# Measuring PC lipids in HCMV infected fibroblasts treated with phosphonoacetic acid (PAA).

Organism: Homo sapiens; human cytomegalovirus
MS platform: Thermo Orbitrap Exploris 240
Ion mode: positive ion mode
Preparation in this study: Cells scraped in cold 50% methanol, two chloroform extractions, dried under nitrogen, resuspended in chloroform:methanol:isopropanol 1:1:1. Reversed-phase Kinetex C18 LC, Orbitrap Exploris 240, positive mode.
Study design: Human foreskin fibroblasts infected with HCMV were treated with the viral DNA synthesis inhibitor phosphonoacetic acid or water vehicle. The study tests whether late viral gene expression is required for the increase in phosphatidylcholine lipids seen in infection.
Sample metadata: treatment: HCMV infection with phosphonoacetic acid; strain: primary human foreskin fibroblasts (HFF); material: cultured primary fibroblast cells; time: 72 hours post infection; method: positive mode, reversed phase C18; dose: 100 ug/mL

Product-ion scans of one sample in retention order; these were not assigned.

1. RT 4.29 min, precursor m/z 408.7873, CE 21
strong (>30%): 51.1478 85.1770 87.7265 112.3717 114.4269 118.3275 118.4114 119.1873 124.2632 142.6021 188.9142 226.1998 273.2381

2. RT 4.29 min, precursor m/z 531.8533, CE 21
strong (>30%): 203.0853
medium (5-30%): 75.0302 80.9619 94.8704 97.9456 154.1752 184.0738 299.2339 314.7042

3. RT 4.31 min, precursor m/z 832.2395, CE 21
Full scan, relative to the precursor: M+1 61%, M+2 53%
strong (>30%): 355.0699 832.2394
medium (5-30%): 87.9368 109.9347 149.0448 154.8239 167.8629 221.0848 239.0952 281.0513 289.1747 299.0616 306.7892 307.2342 327.0555 359.0295 429.0889

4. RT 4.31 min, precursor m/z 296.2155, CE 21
strong (>30%): 207.1856 296.2155
medium (5-30%): 125.1073 203.0850 281.0512
weak (<5%): 90.9768 123.0824 201.9028 218.0195 283.0302 284.2202

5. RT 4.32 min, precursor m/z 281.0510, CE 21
strong (>30%): 281.0508
weak (<5%): 197.0943

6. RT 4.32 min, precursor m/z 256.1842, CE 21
strong (>30%): 256.1843
medium (5-30%): 194.0094

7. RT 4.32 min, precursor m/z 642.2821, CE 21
strong (>30%): 68.0675 140.9711 158.0984 167.9428 200.2238 379.2325

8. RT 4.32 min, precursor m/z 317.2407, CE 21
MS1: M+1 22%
strong (>30%): 57.9393 102.1278 128.9317 141.8953 187.9445 204.1527 298.3235 299.1616
medium (5-30%): 178.8918

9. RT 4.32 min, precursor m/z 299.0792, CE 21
strong (>30%): 281.0509 283.0474
medium (5-30%): 50.0717 62.9360 67.0731 79.9170 114.9555 121.9380

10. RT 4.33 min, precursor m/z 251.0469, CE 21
strong (>30%): 251.0466
medium (5-30%): 98.9843 203.0851 223.0751
weak (<5%): 70.9266 170.8195

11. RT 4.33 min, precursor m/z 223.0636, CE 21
strong (>30%): 223.0636
medium (5-30%): 203.0862 207.0321
weak (<5%): 77.9034 147.0417 149.0234

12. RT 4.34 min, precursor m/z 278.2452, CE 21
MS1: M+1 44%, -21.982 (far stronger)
strong (>30%): 278.2449
medium (5-30%): 80.9478 127.8954 149.0232 167.0340
weak (<5%): 69.0129 117.0312
